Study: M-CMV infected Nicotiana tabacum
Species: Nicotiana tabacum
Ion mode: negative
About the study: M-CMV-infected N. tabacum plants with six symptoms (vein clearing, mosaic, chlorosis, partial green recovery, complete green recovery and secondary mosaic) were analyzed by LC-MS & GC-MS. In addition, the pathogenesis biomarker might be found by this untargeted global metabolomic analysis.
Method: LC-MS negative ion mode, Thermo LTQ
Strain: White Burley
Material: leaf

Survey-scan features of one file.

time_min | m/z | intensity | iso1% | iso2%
5.63 | 562.7 | 1.2e4 | - | -
5.63 | 299.4 | 6.9e3 | - | -
5.63 | 485.6 | 6.3e3 | - | -
5.64 | 884.1 | 5.6e4 | 59 | 21
5.64 | 717.7 | 2.6e4 | - | -
5.64 | 869.4 | 1.1e4 | - | -
5.64 | 348.5 | 9.1e3 | - | -
5.64 | 263.4 | 7.5e3 | - | -
5.64 | 392.4 | 6.2e3 | - | -
5.65 | 331.4 | 2.6e5 | 25 | -
5.65 | 349.0 | 3.8e4 | - | -
5.65 | 719.7 | 8.3e3 | - | -
5.65 | 513.3 | 8.2e3 | - | -
5.65 | 393.2 | 6.4e3 | - | -
5.66 | 870.3 | 2.7e4 | 65 | -
5.66 | 834.5 | 1.7e4 | - | -
5.66 | 219.2 | 1.1e5 | 15 | 2
5.66 | 883.3 | 1.9e4 | - | -
5.66 | 660.8 | 1.3e4 | - | -
5.66 | 476.6 | 6.2e3 | - | -
5.67 | 302.6 | 2.3e4 | 30 | -
5.67 | 254.6 | 1.7e4 | - | -
5.67 | 831.0 | 1.1e4 | - | -
5.67 | 301.5 | 6.5e3 | - | -
5.68 | 336.5 | 5.3e4 | 24 | 4
5.68 | 398.0 | 1.9e4 | - | -
5.68 | 411.2 | 1.1e4 | - | -
5.68 | 399.0 | 9.7e3 | - | -
5.68 | 379.8 | 6.2e3 | - | -
5.69 | 645.8 | 3.2e4 | - | -
5.69 | 412.0 | 2.6e4 | 36 | -
5.69 | 406.6 | 1.6e4 | - | -
5.69 | 397.0 | 1.0e4 | - | -
5.69 | 520.6 | 9.6e3 | - | -
5.69 | 373.6 | 8.7e3 | - | -
5.70 | 269.3 | 3.1e4 | 21 | -
5.70 | 485.5 | 1.1e4 | 29 | -
5.70 | 659.0 | 1.1e4 | - | -
5.70 | 357.2 | 1.2e4 | - | -
5.71 | 619.7 | 9.1e3 | - | -
5.71 | 295.5 | 7.8e3 | - | -
5.72 | 445.5 | 1.9e5 | 36 | -
5.72 | 559.6 | 1.4e5 | - | -
5.72 | 403.5 | 9.8e4 | 33 | 17
5.72 | 646.8 | 7.5e4 | 49 | -
5.72 | 759.7 | 3.4e4 | 58 | 29
5.72 | 519.6 | 3.3e4 | - | -
5.72 | 561.7 | 2.9e4 | - | -
5.72 | 659.7 | 2.0e4 | - | -
5.72 | 448.6 | 8.0e3 | - | -
5.72 | 354.8 | 7.6e3 | - | -
5.72 | 842.3 | 6.4e3 | - | -
5.73 | 345.5 | 4.3e5 | - | -
5.73 | 831.7 | 4.3e4 | 65 | -
5.73 | 644.7 | 2.3e4 | - | -
5.73 | 373.2 | 1.1e4 | - | -
5.73 | 499.4 | 2.3e4 | 35 | -
5.73 | 718.7 | 1.5e4 | - | -
5.73 | 367.5 | 8.1e3 | 31 | -
5.73 | 356.7 | 7.6e3 | - | -
5.73 | 667.1 | 6.4e3 | - | -
5.74 | 447.5 | 2.8e4 | - | -
5.74 | 710.8 | 1.4e4 | - | -
5.74 | 372.8 | 7.7e3 | - | -
5.75 | 805.3 | 1.3e4 | - | -
5.76 | 593.9 | 7.8e3 | - | -
5.77 | 843.6 | 7.9e3 | - | -
5.78 | 867.7 | 8.3e3 | - | -
5.79 | 318.7 | 3.9e6 | 19 | 2
5.79 | 317.8 | 1.3e6 | - | -
5.79 | 637.5 | 3.1e5 | 35 | 8
5.79 | 836.2 | 2.0e4 | 46 | -
5.79 | 649.8 | 1.5e4 | - | -
5.79 | 663.8 | 1.5e4 | - | -
5.79 | 878.3 | 1.3e4 | - | -
5.79 | 364.4 | 1.1e4 | 25 | -
5.79 | 184.1 | 1.1e4 | - | -
5.79 | 763.8 | 8.1e3 | - | -
5.79 | 721.8 | 7.3e3 | - | -
5.79 | 765.6 | 6.6e3 | - | -
5.79 | 766.6 | 6.4e3 | - | -
5.79 | 416.4 | 6.3e3 | - | -
5.79 | 907.9 | 6.3e3 | - | -
5.79 | 316.9 | 1.8e5 | - | -
5.79 | 635.9 | 3.7e4 | - | -
5.79 | 664.6 | 2.4e4 | 44 | -
5.79 | 650.9 | 1.3e4 | - | -
5.79 | 722.8 | 6.3e3 | 42 | -
5.80 | 636.9 | 3.2e4 | - | -
5.80 | 840.1 | 1.2e4 | - | -
5.80 | 339.5 | 6.3e3 | - | -
5.82 | 460.6 | 8.6e3 | - | -
5.82 | 665.0 | 7.7e3 | - | -
5.82 | 888.3 | 6.9e3 | 57 | -
5.82 | 828.4 | 6.2e3 | - | -
5.83 | 283.3 | 8.2e5 | 19 | 2
5.83 | 842.1 | 1.2e4 | 85 | -
5.83 | 806.3 | 1.2e4 | 44 | -
5.85 | 833.8 | 3.8e4 | - | -
5.85 | 874.7 | 1.7e4 | 55 | -
5.85 | 92.2 | 1.2e4 | - | -
5.85 | 791.7 | 1.2e4 | - | -
5.85 | 399.2 | 9.8e3 | - | -
5.85 | 356.0 | 6.9e3 | - | -
5.86 | 401.0 | 1.7e5 | 19 | -
5.86 | 357.0 | 1.0e5 | 22 | -
5.86 | 400.2 | 2.7e4 | - | -
5.86 | 135.0 | 1.7e4 | - | -
5.86 | 91.0 | 1.5e4 | - | -
5.86 | 356.4 | 2.0e4 | - | -
5.86 | 805.1 | 1.5e4 | - | -
5.86 | 355.1 | 7.1e3 | - | -
5.87 | 661.8 | 8.3e3 | - | -
5.88 | 659.0 | 7.5e3 | - | -
5.88 | 309.4 | 7.1e3 | 25 | -
5.88 | 594.9 | 6.6e3 | - | -
5.88 | 745.4 | 4.5e4 | 51 | 11
5.88 | 792.6 | 6.4e3 | - | -
5.89 | 845.4 | 1.9e4 | - | -
5.90 | 858.2 | 5.1e4 | - | -
5.90 | 743.6 | 2.8e4 | - | -
5.90 | 790.7 | 1.4e4 | - | -
5.91 | 744.7 | 2.8e4 | - | -
5.91 | 844.3 | 2.6e4 | - | -
5.92 | 831.0 | 1.3e4 | - | -
5.93 | 480.5 | 1.8e5 | 36 | 8
5.93 | 541.4 | 2.2e4 | - | -
5.93 | 555.8 | 1.3e4 | - | -
5.93 | 353.1 | 1.1e4 | - | -
5.93 | 106.3 | 1.0e4 | - | -
5.93 | 887.2 | 1.0e4 | - | -
5.93 | 372.8 | 7.6e3 | - | -
5.93 | 357.4 | 6.6e3 | - | -
5.93 | 666.7 | 6.4e3 | - | -
5.93 | 542.1 | 3.0e4 | 44 | 15
5.93 | 857.5 | 2.1e4 | - | -
5.93 | 397.0 | 1.5e4 | 37 | -
5.93 | 667.7 | 7.8e3 | - | -
5.94 | 859.2 | 3.1e4 | - | -
5.95 | 873.7 | 2.5e4 | - | -
5.95 | 863.3 | 8.6e3 | - | -
5.95 | 808.9 | 7.8e3 | - | -
5.95 | 849.4 | 6.3e3 | - | -
5.96 | 805.7 | 6.8e3 | - | -
5.98 | 667.3 | 7.9e3 | - | -
5.99 | 668.6 | 7.5e3 | - | -
5.99 | 821.4 | 1.7e4 | - | -
5.99 | 836.2 | 1.1e4 | - | -
6.00 | 186.1 | 1.9e4 | - | -
6.01 | 397.0 | 1.2e4 | - | -
6.01 | 709.4 | 6.2e3 | - | -
6.02 | 833.4 | 1.4e4 | - | -
6.03 | 161.0 | 1.5e4 | - | -
6.04 | 819.7 | 1.6e4 | - | -
6.04 | 808.5 | 1.1e4 | 39 | -
6.04 | 372.9 | 9.8e3 | - | -
6.04 | 282.5 | 6.3e3 | - | -
6.05 | 667.7 | 8.1e3 | - | -
6.06 | 560.7 | 6.3e4 | - | -
6.06 | 173.0 | 2.5e4 | 7 | -
6.06 | 459.6 | 1.9e4 | - | -
6.08 | 820.3 | 3.5e4 | - | -
6.08 | 423.5 | 6.7e3 | 43 | -
6.09 | 809.1 | 9.7e3 | 25 | -
6.09 | 807.8 | 7.8e3 | - | -
6.09 | 669.6 | 7.7e3 | 49 | -
6.10 | 834.1 | 8.0e4 | 46 | -
6.10 | 621.8 | 1.1e4 | - | -
6.11 | 518.6 | 7.0e4 | - | -
6.11 | 648.8 | 2.4e4 | - | -
6.11 | 399.0 | 8.0e3 | - | -
6.11 | 654.7 | 6.9e3 | - | -
6.11 | 350.7 | 6.7e3 | - | -
6.12 | 637.0 | 1.8e4 | - | -
6.12 | 789.7 | 1.7e4 | - | -
6.12 | 822.3 | 7.8e3 | - | -
6.13 | 372.6 | 1.8e4 | - | -
6.14 | 667.6 | 1.1e4 | - | -
6.14 | 409.4 | 8.5e3 | 40 | -
6.14 | 837.5 | 7.1e3 | 56 | -
6.15 | 633.8 | 1.1e4 | - | -
6.15 | 566.7 | 1.1e4 | - | -
6.16 | 346.4 | 1.1e5 | 28 | -
6.16 | 417.5 | 1.4e4 | - | -
6.16 | 619.9 | 1.0e4 | - | -
6.16 | 883.7 | 9.7e3 | - | -
6.16 | 666.9 | 7.9e3 | - | -
6.17 | 620.8 | 2.4e4 | - | -
6.17 | 862.2 | 2.1e4 | - | -
6.17 | 634.8 | 1.9e4 | - | -
6.17 | 353.4 | 6.6e3 | - | -
6.18 | 311.4 | 1.3e4 | 27 | -
6.18 | 517.6 | 1.5e5 | - | -
6.18 | 632.8 | 1.4e4 | - | -
6.19 | 861.3 | 4.2e4 | - | -
6.19 | 520.6 | 1.2e4 | - | -
6.19 | 665.7 | 7.4e3 | - | -
6.19 | 280.5 | 7.0e3 | - | -
6.19 | 506.9 | 6.5e3 | - | -
6.20 | 355.0 | 6.7e3 | - | -
